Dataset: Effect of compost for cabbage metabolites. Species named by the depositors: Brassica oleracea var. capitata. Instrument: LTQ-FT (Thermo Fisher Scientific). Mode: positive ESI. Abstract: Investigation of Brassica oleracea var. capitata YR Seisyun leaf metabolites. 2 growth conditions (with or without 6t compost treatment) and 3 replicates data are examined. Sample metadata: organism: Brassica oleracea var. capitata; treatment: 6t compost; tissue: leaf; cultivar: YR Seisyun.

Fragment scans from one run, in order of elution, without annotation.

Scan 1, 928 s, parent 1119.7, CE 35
strong (>30%): 810.9
medium (5-30%): 571.3 608.5 980.5

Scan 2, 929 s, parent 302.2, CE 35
strong (>30%): 102.1 123.2
medium (5-30%): 184.1
weak (<5%): 128.2 241.1

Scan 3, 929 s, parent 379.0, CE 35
strong (>30%): 310.9
medium (5-30%): 309.9

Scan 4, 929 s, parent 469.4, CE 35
strong (>30%): 387.7 394.1 417.6 433.2 451.3
medium (5-30%): 202.3 230.0 243.0 249.5 251.2 290.8 297.3 308.5 338.6 340.2 344.3 348.2 360.4 366.1 373.4 377.4 387.0 391.2 402.1 422.2 427.9 452.2 456.9

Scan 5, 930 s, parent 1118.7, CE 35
strong (>30%): 598.1 649.2 986.5 1075.8

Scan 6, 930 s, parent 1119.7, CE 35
strong (>30%): 773.1 824.7 873.4

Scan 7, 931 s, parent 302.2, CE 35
strong (>30%): 102.2 123.2
medium (5-30%): 184.3
weak (<5%): 128.1 241.0 260.8

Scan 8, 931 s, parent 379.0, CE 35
strong (>30%): 310.0 311.0

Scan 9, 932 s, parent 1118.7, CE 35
strong (>30%): 398.7 1086.2

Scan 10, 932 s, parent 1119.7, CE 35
strong (>30%): 912.2
medium (5-30%): 379.4 693.1

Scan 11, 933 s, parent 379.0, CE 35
strong (>30%): 310.1 311.0

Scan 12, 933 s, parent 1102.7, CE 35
strong (>30%): 665.3 666.3 1084.6
medium (5-30%): 339.2 485.3 486.3 607.3 647.3 648.3 891.4 892.3 971.5 1043.3 1044.3 1083.6
weak (<5%): 391.4 487.4 504.2 514.2 536.3 598.3 608.3 632.3 745.4 746.5 893.4 970.4 989.3

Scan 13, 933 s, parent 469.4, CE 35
strong (>30%): 340.1 394.1 432.9 438.5 451.1
medium (5-30%): 212.3 237.2 279.3 303.1 308.4 310.1 313.4 354.2 364.2 370.1 371.0 372.9 379.7 409.3 415.9 418.1 420.2 427.9 434.3 436.8 451.9 453.4 459.8

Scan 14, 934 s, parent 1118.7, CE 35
strong (>30%): 561.3 1051.5
medium (5-30%): 610.3 634.8

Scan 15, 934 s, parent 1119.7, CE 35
strong (>30%): 615.2 877.5 887.1 909.9 1051.6
medium (5-30%): 849.5 1101.2

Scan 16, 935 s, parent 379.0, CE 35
strong (>30%): 309.9 310.9

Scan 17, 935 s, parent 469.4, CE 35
strong (>30%): 340.1 451.1
medium (5-30%): 162.1 213.1 245.4 265.1 303.4 310.6 318.2 321.3 323.1 359.1 365.8 371.4 377.6 380.0 394.0 405.1 412.0 417.5 418.7 423.5 424.2 429.0 430.2 433.2 441.0
weak (<5%): 408.5

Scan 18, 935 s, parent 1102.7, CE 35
strong (>30%): 647.2 648.2 665.3 666.2 1044.5 1084.6
medium (5-30%): 339.2 391.3 485.2 486.3 487.3 504.2 607.3 608.3 746.4 891.3 892.3 893.3 988.9 1043.3 1083.5
weak (<5%): 357.2 505.4 515.2 537.3 598.3 632.3 970.8

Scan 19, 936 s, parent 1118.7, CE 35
strong (>30%): 774.0 854.2
medium (5-30%): 722.5 758.5 985.6

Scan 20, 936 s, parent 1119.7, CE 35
strong (>30%): 669.2 739.3 854.1 964.3 1078.3
medium (5-30%): 627.3

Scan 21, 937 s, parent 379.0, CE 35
strong (>30%): 310.0 311.0

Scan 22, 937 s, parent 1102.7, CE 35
strong (>30%): 665.2 666.3 1084.6
medium (5-30%): 339.3 485.3 486.2 536.1 607.3 608.4 647.3 648.4 892.4 989.5 1043.4 1044.5 1083.6
weak (<5%): 391.3 504.3 505.4 632.4 834.5 874.7 891.5 893.4 970.9 971.7 988.4 1074.5

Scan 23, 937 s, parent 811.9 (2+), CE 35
strong (>30%): 680.4 736.8 737.6
medium (5-30%): 666.3 667.0 681.4 722.8 723.6 728.1 788.6 793.6 794.5 802.3 1066.5 1164.6 1165.6 1166.6 1222.7
weak (<5%): 308.1 671.5 789.4 994.4 995.5 1065.5 1067.5 1221.8 1223.6

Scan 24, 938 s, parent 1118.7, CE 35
strong (>30%): 626.2 641.9 758.1 1068.4 1100.6
medium (5-30%): 720.2 774.4 854.4

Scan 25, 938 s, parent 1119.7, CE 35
strong (>30%): 626.4 951.6 963.1 987.5 1089.6
medium (5-30%): 933.3

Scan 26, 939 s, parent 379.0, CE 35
strong (>30%): 310.0 311.0

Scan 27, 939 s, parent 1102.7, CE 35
strong (>30%): 647.3 665.3 666.3 1084.6
medium (5-30%): 339.2 485.4 486.3 607.3 608.4 648.4 892.4 893.1 971.6 1043.5 1044.5 1083.6
weak (<5%): 391.3 487.3 504.3 514.4 598.3 619.2 632.2 633.5 875.4 891.5 970.7 989.7

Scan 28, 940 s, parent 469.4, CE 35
strong (>30%): 340.2
medium (5-30%): 162.2 179.2 245.0 289.2 293.1 312.2 325.1 361.1 394.0 411.1 413.0 417.8 422.8 425.2 450.6 456.7 460.3
weak (<5%): 144.2 146.1 271.1 288.1 353.1 355.3 369.1 377.2 378.8 443.2

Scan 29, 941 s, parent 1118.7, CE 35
strong (>30%): 494.4 501.3 626.2 750.0 1088.3

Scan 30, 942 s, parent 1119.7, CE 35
strong (>30%): 619.4 966.4 1091.7
medium (5-30%): 722.1 800.8 1101.0

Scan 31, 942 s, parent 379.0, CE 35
strong (>30%): 310.0 311.0

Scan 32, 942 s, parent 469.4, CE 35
strong (>30%): 340.1
medium (5-30%): 162.1 179.1 235.1 252.0 253.3 272.2 283.1 305.3 308.0 312.3 323.4 356.8 363.9 369.9 374.8 376.3 394.1 417.6 422.8 427.9 428.5 451.2 453.3
weak (<5%): 304.4 380.0 397.7 467.8

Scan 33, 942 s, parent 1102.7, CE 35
strong (>30%): 647.2 665.3 666.3
medium (5-30%): 485.3 486.3 607.4 648.3 892.4 1043.4 1044.4 1083.5 1084.5
weak (<5%): 339.2 357.3 391.2 504.2 514.2 608.4 632.2 745.5 779.4 874.6 891.4 970.4 971.4 988.5 1073.6 1074.6

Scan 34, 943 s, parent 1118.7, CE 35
strong (>30%): 649.3 758.2 932.2 986.5 1100.5

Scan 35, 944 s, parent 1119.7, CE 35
strong (>30%): 626.1 855.3 885.2 1091.8
medium (5-30%): 489.3

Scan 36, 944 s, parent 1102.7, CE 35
strong (>30%): 665.3 666.3
medium (5-30%): 339.2 391.3 485.4 486.3 504.3 607.3 608.3 647.3 648.4 891.5 892.6 970.6 1043.6 1044.4 1083.6 1084.6
weak (<5%): 372.3 487.3 598.5 633.2 745.3 746.3 834.2 893.5 971.5 1073.2

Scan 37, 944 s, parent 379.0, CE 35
strong (>30%): 310.0 311.0

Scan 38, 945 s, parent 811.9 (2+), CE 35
strong (>30%): 680.2 737.0
medium (5-30%): 666.6 680.9 723.0 737.9 788.5 793.6 802.2 1066.5 1164.6 1165.6 1166.7 1222.6
weak (<5%): 728.5 789.4 794.4 995.4 1065.4 1221.5 1223.6

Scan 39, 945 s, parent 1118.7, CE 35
strong (>30%): 626.5 696.5 854.2 866.4 968.3 986.3
medium (5-30%): 649.1 956.1

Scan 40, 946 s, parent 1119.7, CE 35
strong (>30%): 626.6 890.7 1091.6
medium (5-30%): 1024.1 1087.5

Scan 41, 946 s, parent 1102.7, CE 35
strong (>30%): 647.2 665.3 666.4 1084.7
medium (5-30%): 339.2 485.3 486.3 504.2 607.3 608.3 648.4 891.4 892.4 1043.4 1044.5 1083.6
weak (<5%): 514.5 536.3 632.4 745.3 834.4 835.4 874.5 893.5 970.6 971.5 988.4 1074.5

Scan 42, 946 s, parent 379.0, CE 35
strong (>30%): 310.0 311.0

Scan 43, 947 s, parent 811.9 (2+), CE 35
strong (>30%): 680.2 680.9 736.8 737.5
medium (5-30%): 666.2 667.0 723.1 724.1 728.3 788.3 789.0 793.7 794.5 802.2 1066.5 1164.6 1165.6 1166.6 1221.7 1222.6 1223.6
weak (<5%): 456.3 671.7 682.2 995.6 1065.4 1067.5 1167.6

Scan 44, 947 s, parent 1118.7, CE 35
strong (>30%): 1017.2 1047.2
medium (5-30%): 510.3 800.3

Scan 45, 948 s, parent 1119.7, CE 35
strong (>30%): 878.3 894.4 1078.1 1083.3

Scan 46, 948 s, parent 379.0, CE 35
strong (>30%): 310.1 311.0

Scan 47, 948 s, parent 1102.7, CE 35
strong (>30%): 647.2 665.3 666.4 1084.6
medium (5-30%): 339.2 485.2 486.2 504.2 514.1 607.3 608.3 648.3 891.5 892.4 893.4 971.4 1043.3 1044.4 1083.7
weak (<5%): 487.4 536.2 537.4 632.4 746.4 835.3 988.8 989.7 1074.5

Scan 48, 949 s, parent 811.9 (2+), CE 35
strong (>30%): 680.3 736.8 737.5
medium (5-30%): 666.2 667.1 681.1 722.9 723.5 788.4 789.2 793.9 802.3 1066.5 1164.5 1165.5 1166.6 1222.6
weak (<5%): 308.1 728.1 795.0 994.7 995.5 1065.5 1067.5 1167.7 1221.5 1223.6

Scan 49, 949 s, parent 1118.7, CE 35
strong (>30%): 890.6 1090.9
medium (5-30%): 622.1

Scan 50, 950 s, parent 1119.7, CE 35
strong (>30%): 609.5 868.5
medium (5-30%): 626.2

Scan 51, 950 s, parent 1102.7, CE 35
strong (>30%): 665.3 666.4
medium (5-30%): 485.3 486.2 607.3 647.2 648.3 891.4 892.3 971.5 989.5 1043.4 1044.5 1083.6 1084.6
weak (<5%): 339.1 372.1 487.4 504.3 514.4 598.2 608.4 632.4 745.2 746.0 893.4 970.4 1074.5
